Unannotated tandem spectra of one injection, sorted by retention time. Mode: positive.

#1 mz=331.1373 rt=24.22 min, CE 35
{"MZ": [145.063,146.080,177.064,178.060], "height": [6,5,81,100]}

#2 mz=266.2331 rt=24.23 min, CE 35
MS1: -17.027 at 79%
{"MZ": [166.122,167.075,174.065,174.986,201.961,222.214,238.033,238.991,248.065,249.173], "height": [10,5,8,4,54,6,100,5,9,28]}

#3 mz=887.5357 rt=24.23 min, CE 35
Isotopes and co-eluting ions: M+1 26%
{"MZ": [254.287,350.345,368.227,418.270,498.278,515.388,532.403,581.456,609.360,645.524,693.918,694.528,722.458,740.424,839.366,851.478,857.633,869.450], "height": [8,17,5,11,6,49,44,14,100,5,5,45,38,32,4,8,7,62]}

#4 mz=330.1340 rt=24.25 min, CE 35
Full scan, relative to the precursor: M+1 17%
{"MZ": [145.031,177.020], "height": [5,100]}

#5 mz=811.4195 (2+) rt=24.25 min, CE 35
{"MZ": [666.259,680.388,722.787,723.589,728.195,736.365,737.034,788.371,789.074,793.700,794.443,802.184,995.498,1066.451,1164.660,1165.552,1166.539,1222.602], "height": [16,61,10,4,6,14,100,18,7,8,4,6,4,9,9,15,5,10]}

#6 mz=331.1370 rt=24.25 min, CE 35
{"MZ": [145.046,146.113,177.083,178.077], "height": [5,5,83,100]}

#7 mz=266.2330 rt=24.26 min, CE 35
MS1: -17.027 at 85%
{"MZ": [166.126,167.196,174.132,201.996,203.057,206.110,238.029,248.132,249.190], "height": [17,8,8,46,5,3,100,6,12]}

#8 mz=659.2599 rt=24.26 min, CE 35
{"MZ": [270.128,315.172,330.195,392.698,411.392,436.062,447.268,453.492,460.460,487.052,488.131,489.259,506.256,549.048,599.153,623.207,627.021,641.172], "height": [5,5,55,5,4,6,5,5,10,4,5,4,4,26,8,31,4,100]}

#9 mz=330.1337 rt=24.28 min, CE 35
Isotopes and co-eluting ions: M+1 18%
{"MZ": [145.014,177.058], "height": [5,100]}

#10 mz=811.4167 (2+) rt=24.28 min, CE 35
{"MZ": [666.422,680.185,680.983,722.780,723.624,728.165,736.770,737.524,788.490,793.454,794.076,995.402,1065.443,1066.457,1164.436,1165.503,1166.461,1222.595], "height": [14,37,14,13,5,6,100,29,32,5,4,4,5,6,7,19,6,7]}

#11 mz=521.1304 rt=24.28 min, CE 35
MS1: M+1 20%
{"MZ": [153.031,273.121,315.119,485.109,503.013], "height": [5,100,4,3,5]}

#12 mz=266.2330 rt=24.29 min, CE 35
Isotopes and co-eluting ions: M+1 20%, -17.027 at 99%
{"MZ": [166.113,167.089,174.004,195.089,201.917,202.987,223.006,237.983,238.890,248.147,249.064], "height": [9,11,6,3,60,3,7,100,6,14,15]}

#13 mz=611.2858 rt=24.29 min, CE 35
{"MZ": [195.042,196.129,365.417,366.299,367.199,369.142,370.266,397.230,398.212,399.237,437.236,438.250,448.191,449.218,450.301,578.313,579.319,593.162], "height": [13,8,6,7,9,6,6,29,64,83,8,15,14,63,100,5,43,9]}

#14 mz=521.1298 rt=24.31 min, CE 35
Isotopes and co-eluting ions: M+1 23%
{"MZ": [153.081,273.112,315.168,503.138], "height": [5,100,3,4]}

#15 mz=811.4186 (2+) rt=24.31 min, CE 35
{"MZ": [666.150,667.103,680.257,680.992,722.800,723.534,736.741,737.448,788.338,789.047,793.603,995.409,1065.579,1066.550,1164.556,1165.521,1166.579,1222.574], "height": [14,9,60,24,16,8,100,54,24,8,13,5,5,9,11,21,9,8]}

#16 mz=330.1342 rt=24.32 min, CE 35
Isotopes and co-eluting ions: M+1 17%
{"MZ": [145.028,177.100], "height": [5,100]}

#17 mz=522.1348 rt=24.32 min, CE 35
{"MZ": [153.055,273.148,274.132,316.108,382.147,486.164,504.069], "height": [5,70,100,4,5,4,6]}

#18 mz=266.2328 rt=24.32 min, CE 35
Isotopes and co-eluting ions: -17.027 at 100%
{"MZ": [166.080,167.100,174.065,201.986,203.046,222.138,223.049,237.969,239.025,249.247,251.068], "height": [12,10,8,69,6,3,4,100,3,12,5]}

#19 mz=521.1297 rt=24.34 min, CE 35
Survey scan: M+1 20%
{"MZ": [153.145,273.100,315.107,503.052], "height": [5,100,4,4]}

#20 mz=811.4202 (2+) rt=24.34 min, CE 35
{"MZ": [666.515,680.368,681.418,722.824,728.134,736.943,737.923,788.551,793.668,995.443,1065.504,1066.492,1164.487,1165.544,1166.530,1222.520], "height": [8,48,3,11,5,100,4,19,7,3,4,6,6,15,4,6]}

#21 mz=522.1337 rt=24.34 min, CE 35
{"MZ": [153.102,154.109,273.065,274.054,316.169,340.245,382.140,485.996,504.108], "height": [6,4,65,100,4,3,6,4,7]}

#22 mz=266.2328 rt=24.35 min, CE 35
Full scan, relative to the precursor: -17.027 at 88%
{"MZ": [166.057,167.153,202.083,203.090,220.795,223.085,230.186,238.054,239.196,248.104,249.168,256.899], "height": [11,7,56,6,5,7,4,100,5,11,64,9]}

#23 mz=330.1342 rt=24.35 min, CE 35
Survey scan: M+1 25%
{"MZ": [145.148,177.048], "height": [4,100]}

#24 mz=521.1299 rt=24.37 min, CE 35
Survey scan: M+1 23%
{"MZ": [153.117,273.063,315.172,381.091,503.030], "height": [5,100,3,3,3]}

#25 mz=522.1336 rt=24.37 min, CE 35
{"MZ": [153.079,273.109,274.078,298.180,316.200,382.162,485.981,504.218], "height": [6,75,100,3,4,4,5,5]}

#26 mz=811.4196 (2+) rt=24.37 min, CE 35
{"MZ": [666.538,680.213,680.985,722.831,728.075,736.755,737.459,788.308,788.987,793.253,794.024,802.047,1065.446,1066.391,1164.481,1165.524,1166.505,1222.604], "height": [11,51,15,14,8,100,32,14,9,5,4,5,5,9,8,17,6,6]}

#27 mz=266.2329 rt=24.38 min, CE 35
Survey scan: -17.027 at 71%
{"MZ": [165.985,166.959,173.935,201.970,230.214,237.972,248.268,249.131], "height": [16,5,5,64,4,100,8,9]}

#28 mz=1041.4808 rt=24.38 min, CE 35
{"MZ": [623.228,668.481,698.879,717.430,747.352,767.601,771.001,775.229,797.299,833.181,861.047,877.274,878.776,879.387,997.173,1004.623,1005.500,1023.375], "height": [16,11,28,100,23,30,16,11,13,40,33,14,53,91,16,24,12,16]}

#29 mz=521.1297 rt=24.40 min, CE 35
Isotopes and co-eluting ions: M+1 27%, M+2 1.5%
{"MZ": [153.079,273.091,503.067], "height": [6,100,3]}

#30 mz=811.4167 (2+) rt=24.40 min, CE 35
{"MZ": [666.058,667.065,680.232,680.977,722.767,723.435,728.071,736.776,737.442,788.353,789.058,793.044,793.864,1066.440,1164.612,1165.538,1166.560,1222.517], "height": [13,5,51,19,17,6,7,100,42,20,10,5,8,6,10,21,6,10]}

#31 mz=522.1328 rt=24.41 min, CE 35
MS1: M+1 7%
{"MZ": [153.147,273.067,274.083,316.172,382.099,486.031,504.239], "height": [5,69,100,4,4,3,6]}

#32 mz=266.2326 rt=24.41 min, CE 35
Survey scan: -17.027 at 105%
{"MZ": [138.061,165.994,167.045,194.997,202.001,237.895,239.039,248.266,249.188,256.954], "height": [7,17,12,3,62,100,5,14,17,8]}

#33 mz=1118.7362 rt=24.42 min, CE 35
{"MZ": [485.246,639.480,692.976,722.026,750.192,755.252,758.891,775.457,776.298,919.314,920.243,924.188,956.271,957.459,971.150,989.517,1074.255,1086.186], "height": [31,36,21,20,29,19,100,72,25,21,21,27,32,19,22,31,20,42]}

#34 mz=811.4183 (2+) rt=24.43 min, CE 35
{"MZ": [666.174,666.969,680.254,680.947,723.001,728.495,736.774,737.477,788.597,793.246,794.083,802.155,1065.458,1066.482,1164.476,1165.472,1166.485,1222.567], "height": [13,5,54,17,16,7,100,36,28,6,7,8,5,8,9,18,6,10]}

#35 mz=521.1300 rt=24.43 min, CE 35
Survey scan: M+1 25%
{"MZ": [152.976,273.055,315.185,502.994], "height": [5,100,4,4]}

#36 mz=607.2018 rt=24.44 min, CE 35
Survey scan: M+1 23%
{"MZ": [273.131,315.047,363.215,381.191,395.236,396.341,588.987], "height": [21,3,10,4,100,5,24]}

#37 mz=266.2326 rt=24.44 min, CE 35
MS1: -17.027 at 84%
{"MZ": [119.028,138.056,166.138,167.033,173.890,195.154,201.995,202.918,223.125,230.284,237.987,248.249,249.089,257.149], "height": [4,3,7,9,7,5,54,4,6,4,100,4,8,7]}

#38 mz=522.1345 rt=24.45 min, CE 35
{"MZ": [153.007,273.100,274.109,316.126,382.094,486.142,504.018], "height": [5,62,100,3,3,6,9]}

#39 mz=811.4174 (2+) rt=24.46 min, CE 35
{"MZ": [666.507,679.784,680.519,722.301,722.907,723.564,728.481,736.803,737.473,788.492,793.624,995.457,1066.503,1164.564,1165.486,1166.552,1221.635,1222.602], "height": [11,9,56,4,11,8,5,100,34,23,10,4,6,8,19,7,4,8]}

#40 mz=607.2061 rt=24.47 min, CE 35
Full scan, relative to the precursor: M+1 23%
{"MZ": [273.086,363.213,381.155,395.266,396.256,588.994], "height": [22,9,4,100,5,20]}

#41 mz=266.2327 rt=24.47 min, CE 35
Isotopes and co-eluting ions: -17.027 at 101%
{"MZ": [138.125,166.033,167.032,174.018,195.202,202.071,238.000,239.099,248.123,249.052,257.007,257.932], "height": [4,8,5,6,3,49,100,6,4,14,8,6]}

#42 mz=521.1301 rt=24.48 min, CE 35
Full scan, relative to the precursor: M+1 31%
{"MZ": [153.058,273.103,315.113,381.091,485.022,502.965], "height": [4,100,4,5,4,6]}

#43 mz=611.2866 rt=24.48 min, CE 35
{"MZ": [195.072,196.049,237.090,365.139,366.245,367.266,369.229,397.258,398.254,399.300,435.954,437.164,438.208,448.202,449.242,450.316,579.268,593.136], "height": [11,11,7,10,7,10,8,31,59,84,7,9,12,15,57,100,34,13]}

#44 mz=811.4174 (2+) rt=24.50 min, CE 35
{"MZ": [666.250,666.965,680.236,681.058,722.825,736.743,737.462,788.550,793.335,794.005,995.360,1065.427,1066.477,1164.616,1165.518,1166.527,1221.548,1222.533], "height": [11,5,46,16,14,100,32,20,4,9,4,5,8,8,18,6,3,7]}

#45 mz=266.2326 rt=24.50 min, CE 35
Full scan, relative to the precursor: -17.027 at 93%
{"MZ": [119.145,166.107,167.196,174.012,195.047,201.995,203.054,222.942,229.904,238.058,238.936,248.159,249.014,250.895,256.985,258.294], "height": [3,8,7,5,4,44,6,4,3,100,4,5,4,4,17,3]}

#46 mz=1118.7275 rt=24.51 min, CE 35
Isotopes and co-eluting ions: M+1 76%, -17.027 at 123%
{"MZ": [317.172,540.463,614.427,620.631,678.400,680.268,701.504,793.615,850.788,909.183,938.278,939.305,953.081,956.092,967.073,1082.252,1086.302,1100.556], "height": [31,20,100,19,20,46,61,51,53,55,77,22,35,16,40,28,99,38]}

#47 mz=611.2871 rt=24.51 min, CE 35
{"MZ": [195.085,196.198,236.210,365.257,366.263,367.192,369.203,397.259,398.333,399.295,435.987,437.186,438.281,448.273,449.226,450.259,579.270,593.367], "height": [13,10,6,9,11,7,10,27,61,96,7,8,14,14,64,100,48,7]}

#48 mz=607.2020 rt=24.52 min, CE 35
{"MZ": [273.116,363.252,395.248,396.372,588.955], "height": [7,8,100,5,6]}

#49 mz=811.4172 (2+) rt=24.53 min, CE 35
{"MZ": [666.330,679.863,680.483,722.837,727.908,736.915,788.450,793.540,794.324,1065.469,1066.442,1164.488,1165.529,1166.518,1222.534], "height": [11,10,41,9,3,100,16,7,3,3,6,6,14,4,5]}

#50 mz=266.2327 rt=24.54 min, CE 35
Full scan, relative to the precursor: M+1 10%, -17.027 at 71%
{"MZ": [165.989,167.197,173.864,201.940,202.954,208.239,238.053,239.155,248.240,249.159,257.838], "height": [8,7,4,45,5,3,100,3,7,16,4]}

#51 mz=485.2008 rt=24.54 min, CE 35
{"MZ": [145.181,191.169,219.200,237.176,263.282,292.146,323.076,387.374,395.225,397.446,404.325,431.047,441.279,448.821,455.136,466.497,467.137,475.802], "height": [6,26,57,100,5,6,4,13,5,5,7,6,18,12,5,11,62,6]}

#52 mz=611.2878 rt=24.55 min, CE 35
{"MZ": [195.080,196.040,236.255,366.267,367.274,369.209,370.152,397.176,398.216,399.260,436.138,437.189,438.244,448.245,449.239,450.235,579.360,593.252], "height": [15,9,7,8,10,10,7,40,66,90,5,9,11,16,64,100,41,7]}

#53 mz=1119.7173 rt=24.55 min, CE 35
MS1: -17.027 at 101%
{"MZ": [587.290,645.487,647.983,711.178,758.888,777.518,797.309,925.440,939.373,957.265,1009.604,1013.269,1057.522,1060.881,1075.217,1083.329,1087.286,1101.426], "height": [32,25,29,22,29,48,22,21,22,48,38,32,17,27,33,19,68,100]}

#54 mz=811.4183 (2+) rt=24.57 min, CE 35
{"MZ": [666.510,680.251,680.992,722.849,728.105,736.965,788.303,788.907,793.756,1065.522,1066.496,1164.537,1165.574,1166.603,1222.480], "height": [11,35,12,9,6,100,13,6,11,3,5,5,13,4,5]}

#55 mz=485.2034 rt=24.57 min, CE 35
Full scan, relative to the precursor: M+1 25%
{"MZ": [200.945,219.186,237.158,249.143,286.926,291.340,398.897,416.846,422.288,425.840,427.024,431.306,437.888,440.673,441.312,448.683,449.484,466.907], "height": [6,40,100,4,5,4,12,4,4,4,4,8,4,5,10,10,4,66]}

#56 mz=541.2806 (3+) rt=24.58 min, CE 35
{"MZ": [491.318,497.750,509.685,525.695,680.028,736.511,737.546], "height": [12,3,9,4,6,100,3]}

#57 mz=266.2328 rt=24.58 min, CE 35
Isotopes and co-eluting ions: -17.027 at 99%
{"MZ": [138.085,165.986,174.001,202.049,203.147,220.124,222.104,223.060,230.097,237.944,248.176,249.114], "height": [4,12,9,53,3,4,4,6,8,100,11,6]}

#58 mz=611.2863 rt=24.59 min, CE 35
{"MZ": [195.183,196.127,236.250,366.240,367.238,368.208,369.280,370.204,397.257,398.247,399.231,437.316,438.281,448.237,449.236,450.245,579.227,593.283], "height": [8,10,5,11,11,6,6,8,31,59,87,10,13,17,57,100,40,12]}

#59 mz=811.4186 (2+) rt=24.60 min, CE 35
{"MZ": [666.128,666.931,671.557,679.921,680.574,723.073,728.188,736.471,737.164,788.464,793.602,802.130,1065.533,1066.484,1164.413,1165.508,1166.548,1222.520], "height": [14,5,5,15,51,14,8,24,100,21,11,4,5,9,7,18,5,8]}

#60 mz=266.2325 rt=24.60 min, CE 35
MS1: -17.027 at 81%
{"MZ": [138.071,166.090,167.089,174.097,195.021,202.078,202.895,238.096,239.061,248.242,257.785], "height": [6,11,6,5,5,47,4,100,5,5,9]}

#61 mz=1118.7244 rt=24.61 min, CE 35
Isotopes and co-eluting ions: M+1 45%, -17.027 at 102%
{"MZ": [363.352,451.889,496.394,634.277,776.471,780.392,808.229,938.236,956.413,970.372,1014.658,1043.071,1068.325,1074.687,1086.253,1091.021,1100.213,1101.392], "height": [14,14,14,23,15,17,12,15,72,22,17,13,18,34,100,15,37,22]}

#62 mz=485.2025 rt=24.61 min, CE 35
{"MZ": [165.056,173.199,184.096,201.188,219.237,220.979,229.275,237.110,373.176,405.069,424.380,430.962,439.253,441.287,449.137,451.254,465.977,467.143], "height": [7,7,12,8,48,15,6,100,9,9,8,15,10,9,20,6,6,69]}

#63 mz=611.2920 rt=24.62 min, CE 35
{"MZ": [195.065,196.120,236.230,366.339,367.363,368.244,370.289,397.239,398.264,399.251,437.128,438.178,448.313,449.237,450.193,578.798,579.427,593.192], "height": [12,10,7,10,9,8,6,33,63,77,8,13,19,59,100,12,34,8]}

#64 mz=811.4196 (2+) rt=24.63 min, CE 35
{"MZ": [666.199,666.994,680.238,680.966,722.829,723.472,736.743,737.432,788.543,794.133,802.164,995.473,1065.379,1066.447,1164.653,1165.536,1166.568,1222.572], "height": [16,5,66,17,16,5,100,46,27,8,5,6,5,11,11,19,7,10]}

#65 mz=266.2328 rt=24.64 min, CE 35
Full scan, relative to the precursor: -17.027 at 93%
{"MZ": [137.933,166.112,167.160,173.994,201.990,203.043,221.070,223.131,237.942,238.934,248.084,249.195,256.933,257.778], "height": [4,11,9,5,62,4,5,4,100,5,9,14,7,6]}

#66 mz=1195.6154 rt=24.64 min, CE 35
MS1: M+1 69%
{"MZ": [601.478,851.638,961.153,1015.616,1140.863], "height": [21,100,58,17,50]}

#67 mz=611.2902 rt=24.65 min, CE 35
{"MZ": [195.150,196.078,237.252,366.249,367.247,369.213,370.253,397.204,398.221,399.219,437.265,438.175,448.170,449.204,450.198,579.258,593.283,594.200], "height": [11,8,6,8,10,7,7,32,51,85,6,11,17,54,100,36,9,6]}

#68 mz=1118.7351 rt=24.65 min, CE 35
{"MZ": [337.027,528.420,663.353,714.503,715.980,811.635,874.416,884.340,902.247,924.408,933.518,949.604,953.244,956.608,1082.118,1085.006,1086.165,1100.643], "height": [42,9,9,11,9,13,18,20,9,39,7,14,36,20,7,22,100,6]}

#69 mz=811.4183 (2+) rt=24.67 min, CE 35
{"MZ": [666.208,667.072,679.793,680.451,722.815,723.645,736.799,737.497,788.597,793.627,802.204,995.402,1066.534,1164.475,1165.517,1166.491,1221.741,1222.567], "height": [14,5,12,54,16,4,100,40,23,10,5,5,9,8,19,8,6,7]}

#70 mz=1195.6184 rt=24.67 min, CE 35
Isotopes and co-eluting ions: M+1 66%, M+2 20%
{"MZ": [427.165,566.873,608.134,729.515,743.008,753.659,859.747,863.719,929.380,1127.444,1151.679,1163.840,1177.247], "height": [6,8,24,25,16,10,10,33,10,16,15,100,29]}

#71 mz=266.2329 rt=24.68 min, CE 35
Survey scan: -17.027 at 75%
{"MZ": [138.031,166.016,167.014,174.102,196.244,202.081,220.167,223.001,236.156,238.016,249.210,257.794], "height": [5,7,6,7,5,54,3,5,3,100,23,6]}

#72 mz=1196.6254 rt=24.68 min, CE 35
{"MZ": [492.933,652.345,713.323,779.151,834.792,836.478,837.113,854.540,902.309,976.858,990.351,1016.433,1033.953,1076.323,1136.855,1152.928], "height": [25,12,100,35,51,27,44,18,19,55,63,38,23,27,39,68]}

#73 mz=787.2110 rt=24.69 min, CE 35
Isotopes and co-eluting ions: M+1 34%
{"MZ": [297.347,338.837,381.259,423.226,504.984,509.531,521.029,539.044,562.996,568.734,624.882,692.812,705.854,728.534,733.111,743.389,750.877,769.152], "height": [18,28,35,32,19,22,100,46,46,23,25,28,27,16,59,53,32,76]}

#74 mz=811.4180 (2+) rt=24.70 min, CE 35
{"MZ": [666.216,667.004,680.226,680.919,722.817,728.163,736.369,736.991,788.301,789.106,793.589,1065.499,1066.504,1164.518,1165.557,1166.648,1221.798,1222.612], "height": [15,5,46,15,12,5,12,100,12,8,11,4,8,7,21,8,4,6]}

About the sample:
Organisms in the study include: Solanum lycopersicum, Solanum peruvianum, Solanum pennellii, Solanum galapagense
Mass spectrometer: LTQ-FT (Thermo Fisher Scientific)
Sample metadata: tissue: fruit; cultivar: LA1589; organism: Solanum pimpinellifolium
Study: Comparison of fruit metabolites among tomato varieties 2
